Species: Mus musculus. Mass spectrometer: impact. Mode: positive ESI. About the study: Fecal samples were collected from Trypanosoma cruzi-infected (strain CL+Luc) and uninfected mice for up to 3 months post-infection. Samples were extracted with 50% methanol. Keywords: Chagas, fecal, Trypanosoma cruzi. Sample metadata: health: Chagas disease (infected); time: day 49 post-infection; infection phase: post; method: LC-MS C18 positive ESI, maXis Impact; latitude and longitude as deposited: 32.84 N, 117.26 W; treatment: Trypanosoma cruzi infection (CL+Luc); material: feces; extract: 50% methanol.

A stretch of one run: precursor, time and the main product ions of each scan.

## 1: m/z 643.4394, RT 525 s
117.0954(14)
133.0896(7)
157.1260(6)
175.1361(9)
389.2518(12)
437.2355(8)
447.2948(14)
505.3334(11)
563.3745(9)
611.3639(6)
621.4152(9)
639.7457(13)
640.0834(36)
640.4114(100)
640.7493(11)
640.9114(52)
641.4139(26)
641.9227(9)

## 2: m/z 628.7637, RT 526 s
117.0949(49)
133.0891(26)
175.1366(33)
223.0652(34)
299.0639(26)
313.2008(21)
355.0706(44)
389.2517(53)
393.2084(28)
447.2927(54)
505.3344(40)
563.3744(31)
621.4182(27)
625.0703(28)
625.4025(100)
625.7405(71)
626.0768(32)
626.4077(21)

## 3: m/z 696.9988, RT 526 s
115.0794(3)
117.0948(8)
175.1363(4)
233.1778(3)
331.2107(2)
389.2503(3)
447.2927(5)
505.3345(4)
563.3749(3)
621.4194(3)
679.4530(3)
693.4542(63)
693.7898(100)
694.1229(68)
694.4580(33)
694.7941(10)
695.1249(4)
695.4692(3)

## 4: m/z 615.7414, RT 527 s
117.0953(6)
133.0899(3)
175.1360(5)
233.1770(3)
313.1998(3)
331.2078(3)
349.1861(4)
371.2416(2)
389.2517(8)
407.2244(2)
418.2564(2)
447.2914(9)
476.2967(3)
505.3314(8)
506.3339(2)
563.3721(8)
581.3534(3)
615.7406(100)

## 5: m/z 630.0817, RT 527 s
117.0949(7)
133.0889(3)
175.1358(5)
223.0648(3)
233.1770(4)
299.0650(3)
313.2006(4)
331.2104(4)
355.0709(7)
389.2523(8)
393.2097(5)
440.2706(4)
447.2932(9)
505.3338(6)
563.3787(4)
621.4221(4)
625.3795(4)
630.0810(100)

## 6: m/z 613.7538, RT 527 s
117.0953(24)
133.0901(10)
175.1356(18)
313.2009(15)
331.2097(14)
349.1850(14)
371.2401(11)
389.2510(24)
447.2909(37)
505.3311(25)
563.3751(17)
581.3513(13)
610.0613(13)
610.3973(100)
610.7317(95)
611.0688(45)
611.3950(45)
611.8947(19)

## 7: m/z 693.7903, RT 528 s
89.0648(4)
115.0800(3)
117.0958(6)
133.0899(4)
144.0796(3)
157.1253(3)
175.1364(5)
177.1153(3)
233.1762(3)
389.2474(4)
433.2714(3)
447.2908(5)
505.3343(4)
563.3764(3)
593.3849(3)
679.4586(3)
691.1060(3)
693.7903(100)

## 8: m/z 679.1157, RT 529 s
87.0484(2)
89.0640(3)
99.0848(3)
115.0792(2)
117.0949(6)
133.0896(5)
157.1252(2)
175.1361(3)
177.1153(3)
233.1772(2)
389.2532(3)
447.2909(4)
505.3348(3)
563.3738(3)
624.4196(2)
676.4296(3)
677.4175(4)
679.1146(100)

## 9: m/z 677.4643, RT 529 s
99.0852(15)
117.0947(34)
133.0892(26)
144.0807(12)
157.1271(14)
175.1368(25)
177.1163(15)
389.2517(15)
447.2931(27)
505.3335(20)
563.3760(20)
621.4141(13)
673.7750(35)
674.1067(100)
674.2078(18)
674.4421(93)
674.7740(40)
675.1096(12)

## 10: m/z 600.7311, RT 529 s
99.0858(2)
115.0791(3)
117.0948(6)
133.0903(3)
175.1368(4)
305.1564(2)
313.2001(4)
331.2110(4)
371.2423(2)
389.2520(9)
425.2664(3)
445.2833(2)
447.2952(9)
483.3111(3)
505.3370(6)
563.3780(5)
595.3654(4)
600.7309(100)

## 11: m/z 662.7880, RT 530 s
87.0491(24)
115.0789(13)
117.0947(40)
133.0895(29)
157.1251(16)
175.1360(22)
233.1791(17)
389.2498(23)
433.2741(14)
447.2956(28)
505.3321(22)
563.3740(14)
621.4149(15)
659.0944(32)
659.4320(92)
659.7643(100)
660.1006(50)
660.4382(28)

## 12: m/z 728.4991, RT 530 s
99.0841(1)
117.0948(4)
157.1066(1)
175.1365(3)
186.1272(2)
233.1779(2)
313.2002(1)
331.2098(1)
389.2533(4)
447.2933(5)
448.2990(1)
505.3357(4)
506.3386(1)
563.3777(4)
564.3815(1)
621.4189(3)
679.4604(3)
728.4996(100)

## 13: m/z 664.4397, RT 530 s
87.0489(3)
99.0853(2)
117.0947(5)
133.0901(3)
157.1248(2)
175.1367(4)
313.1990(2)
389.2517(5)
433.2690(2)
447.2935(7)
491.3102(3)
505.3359(5)
549.3488(3)
563.3775(5)
607.3976(2)
611.3624(3)
621.4167(3)
664.4394(100)

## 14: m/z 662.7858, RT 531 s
87.0485(16)
115.0796(15)
117.0949(29)
133.0894(15)
157.1258(17)
175.1356(25)
389.2520(25)
433.2680(16)
447.2923(29)
505.3341(26)
563.3777(20)
611.3637(15)
621.4235(15)
659.0956(51)
659.4295(100)
659.7638(93)
660.1005(35)
660.4366(18)

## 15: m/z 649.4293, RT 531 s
99.0852(3)
117.0949(5)
133.0894(4)
175.1364(4)
177.1163(2)
382.2281(2)
389.2502(4)
393.2112(2)
411.2481(2)
440.2697(3)
447.2937(6)
469.2917(2)
505.3350(4)
563.3739(4)
621.4187(3)
625.3777(2)
647.4239(3)
649.4293(100)

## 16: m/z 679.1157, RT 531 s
99.0853(3)
115.0788(3)
117.0948(5)
133.0900(3)
144.0811(3)
175.1362(5)
233.1772(3)
331.2103(3)
389.2524(8)
447.2942(9)
505.3376(6)
513.3146(3)
563.3765(6)
597.3476(3)
621.4173(6)
655.3862(4)
677.4130(5)
679.1149(100)

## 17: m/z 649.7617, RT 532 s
99.0844(2)
117.0941(6)
133.0903(2)
175.1365(3)
313.2011(3)
331.2081(3)
371.2414(2)
389.2514(6)
393.2083(3)
440.2678(2)
447.2930(8)
469.2903(2)
498.3067(2)
505.3325(7)
563.3740(5)
621.4167(4)
625.3777(3)
649.7615(100)

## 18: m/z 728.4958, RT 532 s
117.0947(3)
157.1073(2)
157.1244(2)
175.1358(3)
186.1269(2)
233.1767(1)
331.2087(2)
389.2491(3)
447.2904(4)
505.3311(4)
506.3362(1)
563.3746(3)
621.4163(3)
622.4212(1)
668.1151(1)
668.4494(2)
679.4563(3)
728.4956(100)

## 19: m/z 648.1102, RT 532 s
117.0941(24)
175.1354(14)
233.1776(14)
313.2000(13)
331.2093(14)
389.2501(29)
393.2099(14)
440.2679(12)
447.2900(36)
498.3091(13)
505.3343(25)
563.3779(20)
621.4165(18)
625.3775(15)
644.4196(37)
644.7524(100)
645.0881(76)
645.4217(34)

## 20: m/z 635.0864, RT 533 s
117.0947(4)
175.1354(3)
313.1994(2)
331.2080(3)
349.1823(3)
389.2491(5)
418.2552(2)
447.2896(8)
476.2935(2)
505.3291(7)
563.3701(4)
621.4148(4)
631.9025(2)
632.1580(3)
632.4240(7)
632.9286(4)
633.4280(2)
635.0858(100)

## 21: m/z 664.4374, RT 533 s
115.0790(3)
117.0941(7)
157.1257(3)
175.1361(4)
313.1997(3)
389.2495(7)
404.2382(3)
433.2611(4)
437.2390(3)
447.2929(9)
462.2785(3)
491.3034(3)
505.3344(8)
520.3218(3)
549.3452(4)
563.3755(6)
621.4152(4)
664.4363(100)

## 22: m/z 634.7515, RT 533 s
117.0942(6)
175.1352(4)
313.2005(4)
331.2087(3)
349.1842(3)
389.2471(8)
407.2265(3)
447.2901(9)
476.2968(3)
505.3288(7)
563.3708(5)
581.3504(3)
621.4146(4)
631.9058(3)
632.1587(3)
632.4275(13)
632.9302(9)
634.7509(100)

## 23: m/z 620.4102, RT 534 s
117.0944(5)
133.0897(3)
157.1239(2)
175.1351(4)
313.1980(2)
331.2074(3)
363.2004(2)
389.2511(6)
425.2623(2)
447.2922(6)
454.2830(2)
483.3047(2)
505.3317(4)
512.3265(2)
563.3743(3)
595.3663(3)
617.3984(2)
620.4100(100)

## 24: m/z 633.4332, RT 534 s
117.0946(16)
157.1245(9)
175.1361(12)
331.2052(9)
349.1837(15)
389.2473(22)
447.2906(26)
465.2665(8)
505.3313(25)
563.3699(14)
621.4149(19)
629.7433(38)
630.0766(100)
630.4124(64)
630.7462(21)
631.0786(9)
631.9041(15)
633.4302(15)

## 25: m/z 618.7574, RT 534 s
99.0846(13)
117.0945(32)
175.1352(22)
233.1760(15)
313.1982(18)
331.2087(14)
363.1986(16)
371.2402(15)
389.2510(38)
421.2408(13)
447.2919(44)
505.3334(31)
563.3731(27)
595.3651(23)
615.0690(19)
615.4008(100)
615.7344(69)
616.0717(35)

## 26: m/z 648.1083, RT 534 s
117.0951(12)
133.0895(5)
175.1356(6)
313.1992(4)
371.2412(5)
389.2466(13)
393.2086(6)
447.2893(12)
505.3324(8)
563.3769(9)
621.4149(7)
625.3782(5)
644.0805(5)
644.4171(46)
644.7516(100)
645.0862(66)
645.4225(23)
645.7592(9)

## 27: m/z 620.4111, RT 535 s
117.0948(6)
157.1252(2)
175.1359(4)
313.1992(3)
331.2100(3)
363.1978(3)
371.2401(2)
389.2515(7)
396.2450(3)
447.2922(8)
483.3032(3)
505.3341(6)
563.3772(5)
595.3683(4)
617.4047(18)
617.9081(11)
618.4083(5)
620.4096(100)

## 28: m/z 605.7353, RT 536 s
117.0938(3)
133.0892(2)
175.1359(3)
313.1991(2)
319.1727(2)
331.2108(3)
371.2392(2)
377.2132(3)
389.2521(7)
432.2696(2)
447.2930(9)
490.3105(2)
493.2978(2)
505.3335(6)
506.3360(2)
563.3732(4)
603.4078(4)
605.7345(100)

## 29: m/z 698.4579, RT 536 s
87.0485(3)
99.0845(2)
117.0948(5)
133.0893(2)
157.1247(2)
175.1351(2)
355.0715(2)
389.2514(4)
447.2912(5)
505.3304(4)
563.3713(3)
621.4152(3)
655.3851(2)
679.4572(2)
695.9651(3)
696.2176(5)
696.4659(4)
698.4581(100)

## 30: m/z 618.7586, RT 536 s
99.0848(5)
117.0947(6)
133.0892(5)
175.1362(7)
233.1766(5)
313.1997(5)
331.2109(6)
389.2513(14)
447.2899(13)
505.3323(11)
563.3740(12)
594.4006(5)
595.3706(5)
615.0654(25)
615.4011(100)
615.7361(59)
616.0698(20)
616.4041(6)

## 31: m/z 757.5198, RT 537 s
117.0946(5)
157.1072(2)
157.1246(2)
175.1359(4)
186.1267(2)
233.1769(2)
331.2107(2)
389.2512(4)
438.2883(2)
447.2921(7)
505.3333(6)
506.3381(2)
563.3754(5)
621.4172(4)
679.4592(4)
680.4647(2)
737.5007(3)
757.5190(100)

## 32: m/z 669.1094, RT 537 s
87.0482(2)
89.0639(2)
117.0944(4)
133.0889(3)
157.1258(2)
175.1350(3)
177.1149(2)
233.1769(2)
389.2483(3)
393.2107(2)
419.2609(2)
447.2900(4)
477.3042(2)
505.3337(3)
563.3735(3)
621.4135(3)
651.4246(2)
669.1093(100)

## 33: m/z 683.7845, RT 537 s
117.0942(6)
133.0892(3)
157.1254(3)
175.1354(4)
313.1984(2)
389.2521(5)
433.2629(3)
437.2358(2)
447.2922(6)
462.2786(3)
491.3056(3)
505.3328(6)
563.3766(5)
607.3936(2)
621.4161(4)
669.4030(3)
679.4570(4)
683.7850(100)

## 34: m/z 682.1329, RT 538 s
117.0946(32)
133.0888(13)
175.1360(22)
389.2509(26)
433.2664(12)
437.2374(15)
447.2921(26)
462.2831(14)
505.3326(27)
520.3201(11)
563.3766(23)
621.4118(17)
669.4047(16)
678.4426(64)
678.7749(100)
679.1111(81)
679.4498(55)
679.7803(16)

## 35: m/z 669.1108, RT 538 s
87.0488(2)
99.0843(3)
117.0947(5)
133.0899(3)
175.1360(4)
313.2014(2)
331.2087(2)
389.2505(6)
393.2101(3)
440.2679(2)
447.2915(6)
469.2901(3)
498.3096(2)
505.3359(6)
563.3741(5)
621.4160(4)
625.3783(2)
669.1091(100)

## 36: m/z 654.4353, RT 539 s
99.0842(2)
117.0947(5)
133.0888(2)
175.1364(4)
233.1765(2)
313.1996(2)
349.1841(2)
371.2428(2)
389.2482(6)
418.2530(2)
447.2894(6)
505.3285(5)
534.3376(2)
563.3739(4)
621.4144(4)
639.3911(2)
651.4243(2)
654.4343(100)

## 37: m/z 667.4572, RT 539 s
99.0852(12)
117.0950(27)
133.0891(11)
175.1359(20)
233.1783(11)
389.2509(25)
393.2113(13)
447.2920(32)
498.3092(10)
505.3352(26)
563.3752(22)
621.4175(17)
625.3777(15)
663.7650(41)
664.1005(100)
664.4360(75)
664.7712(31)
665.1066(15)

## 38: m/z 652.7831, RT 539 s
117.0948(26)
133.0897(15)
157.1260(12)
175.1360(21)
349.1845(15)
389.2494(26)
418.2554(12)
447.2924(41)
505.3302(30)
563.3745(25)
581.3545(12)
621.4160(21)
639.3907(17)
649.0893(32)
649.4248(100)
649.7611(78)
650.0980(34)
650.4253(20)

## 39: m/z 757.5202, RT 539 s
99.0843(3)
117.0951(8)
157.1076(3)
157.1248(3)
175.1361(6)
186.1272(4)
233.1770(4)
389.2529(7)
438.2908(4)
447.2928(9)
467.3096(4)
496.3301(3)
505.3347(8)
563.3756(8)
621.4198(6)
679.4588(5)
737.5034(5)
757.5200(100)

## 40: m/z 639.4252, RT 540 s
99.0851(2)
115.0797(2)
117.0949(6)
133.0898(2)
175.1352(3)
389.2529(6)
447.2934(6)
483.3070(3)
505.3343(5)
512.3268(2)
563.3781(4)
595.3676(3)
621.4171(3)
635.9092(2)
637.1833(3)
637.4315(4)
637.6846(4)
639.4247(100)

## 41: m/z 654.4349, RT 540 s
117.0951(7)
133.0885(3)
157.1241(2)
175.1353(4)
233.1777(2)
331.2088(3)
349.1845(4)
389.2486(7)
418.2567(3)
447.2912(8)
476.2952(3)
505.3309(8)
534.3414(2)
563.3741(6)
581.3488(2)
621.4153(5)
639.3940(4)
654.4353(100)

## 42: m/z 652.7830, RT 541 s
117.0949(19)
133.0890(9)
175.1365(12)
233.1781(8)
313.2010(9)
349.1826(10)
389.2497(19)
447.2903(30)
505.3300(25)
563.3742(19)
581.3508(8)
621.4179(17)
639.3906(11)
649.0909(31)
649.4269(100)
649.7610(62)
650.0943(24)
650.4304(11)

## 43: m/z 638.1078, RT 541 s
117.0949(26)
175.1365(22)
313.2018(12)
331.2107(13)
389.2510(33)
447.2937(33)
505.3357(27)
563.3747(23)
595.3667(15)
621.4200(20)
634.4168(34)
634.7507(100)
635.0854(74)
635.4162(52)
635.6630(31)
635.7551(18)
635.9159(26)
636.1629(13)

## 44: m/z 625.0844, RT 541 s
117.0951(4)
133.0905(2)
175.1369(2)
313.2016(2)
377.2159(2)
389.2525(5)
403.2520(2)
409.2657(2)
432.2701(3)
435.2567(2)
447.2923(6)
490.3109(2)
493.2979(2)
505.3351(5)
563.3772(3)
609.3809(3)
621.4199(3)
625.0837(100)

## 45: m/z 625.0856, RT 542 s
99.0845(2)
117.0948(4)
133.0906(2)
175.1368(3)
313.2022(3)
331.2099(2)
377.2163(2)
389.2520(6)
432.2727(3)
447.2948(8)
461.2930(2)
490.3123(2)
505.3354(5)
519.3356(2)
563.3801(4)
609.3840(3)
621.4215(4)
625.0850(100)

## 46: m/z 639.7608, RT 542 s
117.0951(6)
175.1352(3)
313.2006(3)
363.2008(3)
389.2532(6)
396.2419(3)
447.2930(7)
454.2859(3)
483.3069(3)
505.3354(6)
512.3283(3)
563.3777(5)
595.3696(3)
621.4203(4)
637.1879(3)
637.4362(5)
637.6841(3)
639.7600(100)

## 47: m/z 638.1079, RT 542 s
117.0951(19)
133.0890(8)
175.1359(14)
331.2090(8)
363.2001(9)
389.2509(22)
447.2954(26)
505.3377(21)
537.3239(8)
563.3781(18)
621.4183(11)
634.4150(39)
634.7531(100)
635.0864(70)
635.4198(38)
635.6595(13)
635.7555(9)
635.9112(9)

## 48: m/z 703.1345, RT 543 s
89.0651(2)
99.0858(2)
117.0948(4)
133.0901(3)
157.1269(3)
175.1359(3)
177.1151(2)
389.2511(2)
433.2716(2)
447.2901(4)
491.3118(2)
505.3324(3)
549.3511(2)
563.3799(3)
607.3956(2)
621.4207(3)
679.4591(2)
703.1347(100)

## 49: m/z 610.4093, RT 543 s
117.0950(4)
175.1370(3)
233.1766(2)
313.1993(4)
331.2102(2)
371.2454(2)
380.2485(2)
389.2523(6)
391.2330(2)
410.2577(2)
439.2779(2)
447.2937(7)
449.2749(2)
468.3036(2)
505.3356(6)
563.3783(4)
565.3577(3)
610.4088(100)

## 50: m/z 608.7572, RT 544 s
117.0950(37)
175.1359(23)
313.1994(12)
331.2111(13)
371.2436(13)
389.2520(39)
391.2336(15)
439.2834(14)
447.2929(47)
449.2742(16)
505.3356(33)
563.3776(31)
565.3560(13)
605.0679(23)
605.3996(100)
605.7346(73)
606.0698(22)
606.3958(12)

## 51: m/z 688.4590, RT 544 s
89.0646(2)
99.0851(2)
117.0953(4)
133.0901(3)
157.1252(2)
175.1372(3)
389.2510(3)
393.2125(2)
447.2905(4)
505.3358(3)
563.3742(3)
621.4150(2)
679.4568(2)
684.9630(4)
685.2141(3)
685.4615(5)
685.7160(3)
688.4588(100)

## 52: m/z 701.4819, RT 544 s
117.0945(28)
133.0896(21)
157.1252(15)
175.1366(21)
389.2527(29)
447.2923(30)
505.3338(27)
563.3752(21)
621.4161(22)
669.4047(17)
679.4602(19)
697.7905(67)
698.1251(100)
698.4592(89)
698.7980(32)
698.9565(15)
699.1309(15)
699.4623(18)

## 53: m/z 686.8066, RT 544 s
117.0950(27)
133.0898(13)
157.1267(12)
175.1361(20)
389.2523(19)
447.2935(25)
505.3335(18)
563.3741(17)
621.4162(15)
679.4595(14)
683.1152(47)
683.4497(100)
683.7851(80)
684.1185(31)
684.4621(21)
684.7173(12)
684.9661(30)
685.2093(26)

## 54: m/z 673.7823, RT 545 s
87.0483(2)
99.0849(2)
115.0795(2)
117.0947(4)
133.0892(3)
157.1258(3)
175.1360(4)
349.1841(2)
389.2481(4)
433.2764(2)
447.2895(5)
505.3286(4)
535.3453(2)
563.3765(3)
621.4158(4)
671.9324(2)
672.1871(4)
673.7823(100)

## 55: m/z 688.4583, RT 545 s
117.0952(5)
175.1363(3)
389.2504(4)
393.2099(3)
440.2694(3)
447.2910(6)
469.2898(3)
498.3118(2)
505.3307(5)
563.3751(5)
621.4183(4)
625.3749(2)
679.4610(3)
683.4216(3)
684.9625(4)
685.2134(4)
685.4631(4)
688.4574(100)

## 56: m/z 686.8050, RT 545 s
117.0945(31)
175.1354(20)
233.1766(15)
389.2483(23)
393.2116(16)
447.2915(32)
505.3354(21)
563.3775(23)
621.4164(22)
679.4585(15)
683.1144(54)
683.4461(100)
683.7842(65)
684.1204(31)
684.4520(20)
684.7142(13)
684.9633(24)
685.2104(29)

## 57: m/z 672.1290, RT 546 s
115.0792(13)
117.0942(29)
133.0897(16)
157.1251(16)
175.1364(21)
233.1771(14)
349.1846(13)
389.2497(27)
447.2906(33)
505.3290(31)
563.3729(27)
621.4140(27)
639.3909(14)
668.4379(35)
668.7732(100)
669.1086(92)
669.4402(49)
669.7788(17)

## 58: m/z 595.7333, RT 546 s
117.0953(3)
175.1356(2)
313.2003(3)
331.2096(2)
347.2047(2)
371.2424(2)
388.2460(2)
389.2521(7)
405.2474(2)
446.2860(2)
447.2914(5)
463.2871(2)
504.3264(2)
505.3355(5)
521.3313(2)
563.3791(3)
579.3734(2)
595.7334(100)

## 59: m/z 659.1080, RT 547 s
99.0859(2)
117.0950(5)
133.0895(3)
175.1366(3)
313.2001(2)
363.2021(2)
389.2517(4)
425.2608(2)
433.2772(2)
447.2942(6)
454.2865(3)
505.3362(5)
512.3253(2)
563.3778(4)
595.3652(2)
621.4172(3)
653.4119(3)
659.1072(100)

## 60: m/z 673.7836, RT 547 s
99.0844(2)
117.0947(5)
133.0892(2)
157.1261(2)
175.1356(3)
313.2002(3)
331.2079(2)
349.1854(3)
389.2493(6)
409.2669(2)
418.2575(2)
447.2919(7)
476.2968(3)
505.3327(7)
563.3723(6)
621.4198(5)
639.3943(3)
673.7835(100)

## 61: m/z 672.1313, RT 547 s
117.0951(23)
157.1254(16)
175.1361(23)
233.1771(14)
349.1867(14)
389.2476(26)
447.2898(38)
476.2968(12)
505.3342(33)
563.3768(27)
581.3536(14)
621.4165(26)
639.3984(18)
668.4396(45)
668.7750(100)
669.1107(68)
669.4406(42)
669.7783(16)

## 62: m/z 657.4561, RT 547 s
117.0946(27)
133.0887(16)
157.1251(14)
175.1364(23)
305.1591(15)
313.2019(13)
389.2521(28)
425.2653(13)
447.2940(38)
505.3343(31)
563.3777(29)
621.4213(22)
653.4130(23)
653.7638(31)
654.0995(100)
654.4338(87)
654.7708(37)
655.1016(16)

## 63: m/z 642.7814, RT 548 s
117.0951(24)
133.0902(12)
157.1264(11)
175.1358(19)
389.2528(18)
433.2783(10)
447.2929(22)
461.2981(10)
505.3359(19)
563.3759(20)
621.4169(17)
639.0883(28)
639.1663(13)
639.4223(100)
639.6700(20)
639.7586(82)
640.0933(35)
640.4245(26)

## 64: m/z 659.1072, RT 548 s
117.0952(5)
175.1357(3)
331.2094(3)
363.1985(2)
389.2518(6)
396.2430(2)
425.2658(3)
447.2935(7)
454.2860(3)
483.3054(2)
505.3358(6)
512.3262(2)
541.3483(2)
563.3782(5)
595.3668(2)
621.4194(4)
653.4084(3)
659.1072(100)

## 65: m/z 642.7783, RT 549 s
117.0954(23)
133.0896(12)
175.1367(19)
313.1998(10)
377.2160(10)
389.2510(24)
447.2940(28)
505.3348(24)
563.3772(19)
609.3826(14)
621.4196(16)
639.0878(32)
639.1660(11)
639.4207(100)
639.6674(14)
639.7565(65)
640.0922(26)
640.4265(16)

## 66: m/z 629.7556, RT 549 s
117.0947(3)
175.1359(2)
233.1779(2)
381.2393(2)
389.2529(5)
410.2582(2)
433.2783(2)
439.2805(2)
447.2917(5)
449.2753(2)
468.2974(2)
505.3344(4)
563.3748(3)
621.4196(3)
623.3962(3)
627.9080(6)
628.1589(9)
629.7553(100)

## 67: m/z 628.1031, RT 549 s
99.0846(18)
117.0944(27)
133.0899(15)
175.1354(18)
389.2523(31)
391.2325(16)
447.2940(43)
449.2717(15)
505.3316(32)
507.3148(16)
563.3760(28)
565.3569(18)
621.4194(24)
623.3992(16)
624.4081(22)
624.7473(100)
625.0808(80)
625.4181(42)

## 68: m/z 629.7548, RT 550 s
117.0951(4)
175.1354(3)
313.1996(2)
389.2518(5)
391.2326(2)
410.2577(3)
439.2785(3)
447.2918(7)
449.2703(3)
497.3195(3)
505.3346(5)
507.3147(2)
563.3748(4)
621.4171(4)
623.4004(2)
627.9070(5)
628.1575(6)
629.7546(100)

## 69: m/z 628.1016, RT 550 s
117.0949(30)
133.0894(15)
175.1363(27)
333.1866(15)
389.2506(39)
391.2321(17)
410.2589(16)
447.2916(45)
505.3334(38)
563.3740(34)
565.3581(17)
621.4181(21)
623.3976(20)
624.4072(26)
624.7443(100)
625.0803(79)
625.4141(36)
625.7500(17)

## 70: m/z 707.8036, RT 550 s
89.0638(2)
99.0839(2)
115.0791(2)
117.0951(4)
133.0889(4)
157.1250(2)
175.1363(3)
177.1150(2)
389.2505(2)
439.2786(2)
447.2877(3)
477.3008(2)
491.3176(2)
505.3326(3)
563.3702(2)
681.4405(2)
695.4529(2)
707.8043(100)

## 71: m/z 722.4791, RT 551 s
87.0494(2)
99.0847(3)
117.0942(5)
133.0894(3)
175.1356(4)
389.2503(4)
433.2708(2)
447.2885(5)
491.3111(3)
505.3333(4)
520.3218(2)
549.3491(3)
563.3739(4)
607.3886(2)
621.4163(4)
679.4602(3)
719.4797(2)
722.4794(100)

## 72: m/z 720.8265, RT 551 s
99.0842(14)
117.0953(37)
133.0893(16)
175.1359(26)
233.1762(13)
389.2513(19)
433.2710(12)
447.2932(26)
491.3069(16)
505.3370(27)
563.3724(23)
621.4156(20)
679.4555(18)
717.1374(73)
717.4709(100)
717.8052(77)
718.1418(41)
718.4761(17)

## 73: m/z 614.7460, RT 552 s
117.0950(4)
175.1362(3)
331.2096(2)
347.2060(2)
388.2423(2)
389.2514(5)
405.2475(3)
417.2636(2)
446.2855(3)
447.2922(7)
463.2876(2)
475.3092(2)
504.3260(2)
505.3333(5)
521.3305(2)
563.3760(3)
579.3718(2)
614.7455(100)

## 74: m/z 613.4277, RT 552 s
117.0950(52)
175.1362(48)
313.1999(31)
347.2080(31)
389.2523(85)
405.2452(35)
417.2654(39)
447.2940(100)
463.2881(31)
475.3091(30)
504.3287(29)
505.3364(81)
521.3276(34)
563.3757(64)
579.3708(33)
610.0750(86)
610.4060(69)
610.7397(35)
